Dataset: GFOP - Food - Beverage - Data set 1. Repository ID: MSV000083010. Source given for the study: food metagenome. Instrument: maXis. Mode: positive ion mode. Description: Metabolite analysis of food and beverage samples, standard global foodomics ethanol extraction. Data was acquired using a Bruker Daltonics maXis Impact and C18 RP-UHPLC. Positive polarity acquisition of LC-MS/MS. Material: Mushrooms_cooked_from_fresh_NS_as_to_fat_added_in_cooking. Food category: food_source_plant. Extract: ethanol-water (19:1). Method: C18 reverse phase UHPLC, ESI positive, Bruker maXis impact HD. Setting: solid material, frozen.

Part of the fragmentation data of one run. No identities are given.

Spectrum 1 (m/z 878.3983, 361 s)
     peak_mz         Int.
     308.127          100
     309.130           19
     326.137           12
     593.262            3
     327.140            2

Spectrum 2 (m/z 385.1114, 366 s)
     peak_mz         Int.
     177.055          100
     147.044           38
     145.029           22
     231.067           14
     201.057           12
     178.059           10
     229.091            5

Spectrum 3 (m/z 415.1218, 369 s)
     peak_mz         Int.
     177.056          100
     145.029           15
     231.065           14
     178.059           12
     205.088            5
     131.049            4
     257.081            4
     229.087            3
     169.032            3
     259.096            3

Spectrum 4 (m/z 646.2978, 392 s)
     peak_mz         Int.
     334.142          100
     137.060           84
     177.092           64
     305.212           26
     335.145           18
     179.070           11
     336.148            9
     337.101            9
     306.217            8
     138.061            8
     345.204            8
     352.152            7
     323.261            7
     323.145            7
     169.158            5

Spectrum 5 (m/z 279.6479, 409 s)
     peak_mz         Int.
     184.074          100
     104.107           45
     198.968           29
     180.956           23
     216.979           23
     125.000           20
     172.953           19
     154.942           19
     112.991           19
     136.930           16
     118.922           11
     131.001           11
     149.014           11
      86.098           10
     137.061           10
     190.963           10
     228.979            9
     210.965            9
     258.037            7
     166.063            6
     145.065            6
     162.946            5
     163.018            5
     130.024            5
     181.027            4

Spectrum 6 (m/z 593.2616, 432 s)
     peak_mz         Int.
     593.261          100
     308.128           59
     326.135           13
     309.130            8
     327.137            3

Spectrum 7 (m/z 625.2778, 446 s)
     peak_mz         Int.
     622.029          100
     623.032           26
     540.006           13
     477.990            5
     558.017            4
     475.995            4
     393.971            3
     455.987            3
     541.011            3
     413.978            2

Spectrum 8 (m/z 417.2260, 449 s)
     peak_mz         Int.
     151.076          100
     417.226           61
     177.093           41
     357.206           24
     191.109           15
     275.202           12
     297.181            8
     152.080            8
     178.096            7
     146.067            4
     155.009            4
     415.305            4
     358.206            3

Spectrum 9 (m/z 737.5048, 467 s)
     peak_mz         Int.
     737.500          100
     306.281            3

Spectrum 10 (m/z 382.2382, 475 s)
     peak_mz         Int.
     382.240          100
     135.044           58
     131.051           21
     161.060           12
      98.062            6
     187.077            5
     103.057            5
     133.066            4
     145.064            4
     124.075            3
     157.062            3
     105.072            3

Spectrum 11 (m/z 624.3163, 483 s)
     peak_mz         Int.
     622.029          100
     540.006           10
     558.015            4
     477.990            4
     393.971            3

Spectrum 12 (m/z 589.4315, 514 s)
     peak_mz         Int.
     589.430          100
     587.549           56

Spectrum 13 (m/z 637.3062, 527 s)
     peak_mz         Int.
     581.242          100
     393.087           48
     637.306           40
     582.246           36
     337.023           34
     525.182           31
     526.195           11
     583.250           10
     469.117            9
     147.118            7
     239.049            6
     394.089            5
     338.027            5
     635.409            3
     260.994            3
     470.122            3
     295.105            2
     449.152            2
     163.017            2

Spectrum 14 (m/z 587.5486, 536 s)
     peak_mz         Int.
     587.551          100
     558.026            5

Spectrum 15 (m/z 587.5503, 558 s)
     peak_mz         Int.
     587.549          100
     253.500            5

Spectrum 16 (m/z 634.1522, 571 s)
     peak_mz         Int.
     634.150          100
     357.070           15
     223.062           10
     358.071            9
     225.061            7
     300.066            7
     301.058            6
     356.072            6

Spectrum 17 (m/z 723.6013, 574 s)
     peak_mz         Int.
     723.601          100
     599.505           23
     600.509            8
     148.998            5
     721.477            5
     595.472            4
     549.487            3
     596.475            2
     183.041            2
     337.273            2
     597.482            2
     573.486            2
     601.509            2
     263.240            1
      95.086            1
     135.118            1
     123.116            1
     149.134            1
     598.490            1
     109.103            1
     579.524            1
     574.494            1
     625.511            1
     550.498            1
     119.088            1
     261.221            1
     147.116            1
     167.008            1
     465.239            1
     338.278            1
     121.102            1

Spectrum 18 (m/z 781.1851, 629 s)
     peak_mz         Int.
     184.074          100
     781.187           42
     599.504            9
     355.071            7
     185.075            7
     357.069            7
     299.060            4
     359.032            4
     356.071            4
     223.064            3
     148.998            3
     360.025            3
     285.009            3
     300.062            3
     779.540            2
     146.984            2
     301.072            2
     597.489            2
     600.510            2

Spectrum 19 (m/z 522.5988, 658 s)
     peak_mz         Int.
     522.598          100
     190.903            7

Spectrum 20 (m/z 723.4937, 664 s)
     peak_mz         Int.
     148.998          100
     723.494           77
     597.487           74
     599.506           55
     721.479           42
     598.488           33
     595.472           32
     575.503           26
     596.474           21
     573.489           20
     263.237           17
     600.511           16
     123.118           10
     574.486            9
     685.442            9
     576.502            8
     337.279            8
     625.516            6
     465.237            6
      81.071            5
     601.518            5
     149.135            5
     261.226            4
     467.252            4
     577.514            4
     167.009            4
     161.131            4
     551.334            4
     109.102            4
     183.041            4
     135.118            4
     603.540            4
     120.968            4
     720.484            4
      95.087            3

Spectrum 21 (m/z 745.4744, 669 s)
     peak_mz         Int.
     745.474          100
     148.998           96
     621.483           54
     599.500           33
     743.462           24
     467.252           19
     619.469           16
     601.521           14
     623.499           13
     263.239           11
     622.488           11
     598.500           10
     170.979            9
     600.509            9
     489.230            8
     602.521            8
     575.498            8
     620.477            8
     465.231            8
     597.482            7
     325.211            7
     443.252            6
     301.210            6
     463.218            5

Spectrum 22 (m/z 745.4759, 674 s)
     peak_mz         Int.
     745.474          100
     148.998           36
     621.484           20
     599.500           17
     467.251           16
     601.522           11
     622.483           10
     623.497            9
     489.236            9
     619.474            8
     170.980            7
     602.526            6
     301.213            5
     263.234            5
     465.243            5
     490.241            5
     597.485            4
     600.506            4
     743.453            4
     195.003            3
     620.466            3
     575.505            3

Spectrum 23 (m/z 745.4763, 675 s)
     peak_mz         Int.
     745.473          100
     148.998           49
     621.485           22
     467.252           14
     601.520           12
     623.497           11
     170.982            9
     489.233            8
     325.214            8
     465.236            8
     743.465            7
     622.496            6
     599.498            6
     301.210            6
     619.473            5
     600.506            5
     602.529            5
     620.468            5
     487.220            4
     469.262            4
     490.236            3
     337.274            3
     444.255            3
     109.102            3
     468.257            3

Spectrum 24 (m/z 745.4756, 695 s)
     peak_mz         Int.
     745.476          100
     148.999           21
     489.238           13
     467.256           10
     621.486            7
     301.213            6
     325.212            6
     465.236            6
     170.983            5
     623.498            5
     743.468            4
     599.503            3
     619.467            3
     601.523            3
     444.265            2
     167.010            2
     602.522            2
     443.252            2
     490.240            2
     600.504            2
     622.491            2
     597.492            2
     468.254            1
     485.266            1
     211.010            1
     302.222            1

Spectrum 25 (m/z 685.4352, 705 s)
     peak_mz         Int.
     685.435          100

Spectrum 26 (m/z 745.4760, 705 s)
     peak_mz         Int.
     745.475          100
     148.998           17
     467.254           12
     623.501           10
     301.212            9
     489.237            7
     170.980            5
     621.490            5
     325.211            4
     601.524            4
     465.234            4
     468.256            4
     743.465            3
     599.512            3
     602.520            3
     685.433            2
     443.255            2
     622.502            2
     490.240            2
     619.481            2
     167.010            2
     463.215            1
     433.205            1
     686.449            1

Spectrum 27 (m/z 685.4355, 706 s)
     peak_mz         Int.
     685.436          100

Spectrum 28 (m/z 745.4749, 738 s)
     peak_mz         Int.
     745.475          100
     148.999           16
     489.238           11
     623.503           10
     465.238            8
     467.251            7
     301.213            6
     601.518            6
     170.980            5
     325.215            4
     468.261            4
     743.463            3
     621.481            3
     490.238            3
     443.257            3
     622.494            2
     469.268            2
     263.237            2
     599.507            2
     466.241            2
     302.215            2
     624.502            1

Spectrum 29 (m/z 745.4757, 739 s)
     peak_mz         Int.
     745.475          100
     148.998           15
     467.253           10
     623.500            9
     489.234            9
     301.212            7
     601.516            6
     325.211            4
     743.458            4
     170.982            3
     443.255            3
     599.506            3
     465.243            3
     468.262            3
     621.474            2
     624.500            2
     622.489            2
     600.506            2
     211.010            2
     466.234            2
     742.532            2
     602.521            1

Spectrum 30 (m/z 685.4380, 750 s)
     peak_mz         Int.
     685.437          100
     683.434            5

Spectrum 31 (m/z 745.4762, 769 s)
     peak_mz         Int.
     745.476          100
     148.997           14
     489.235            9
     301.211            8
     467.256            8
     623.506            7
     170.979            5
     465.236            5
     601.513            4
     602.525            3
     325.208            2
     599.507            2
     443.250            2
     621.486            2
     237.983            2
     469.266            2
     490.239            2
     743.470            2
     624.506            2
     326.209            2

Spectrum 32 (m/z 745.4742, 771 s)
     peak_mz         Int.
     745.477          100
     148.998           15
     467.256            9
     301.211            9
     623.503            7
     489.236            6
     601.516            6
     170.980            5
     443.257            5
     325.214            5
     599.504            3
     621.485            3
     468.259            3
     211.015            3
     465.229            2
     624.508            2
     743.456            2
     173.989            2
     622.476            2
     326.215            1

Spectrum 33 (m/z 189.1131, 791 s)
     peak_mz         Int.
     150.958          100
     118.969           59
     152.956           25
     128.965           17
     120.966           16
     151.960           15
     160.953           14
     134.961           11
     132.948           10
     119.972            9
      59.934            8
     130.961            8
     161.957            6
     117.960            6
     116.951            5
     122.967            5
      95.951            5
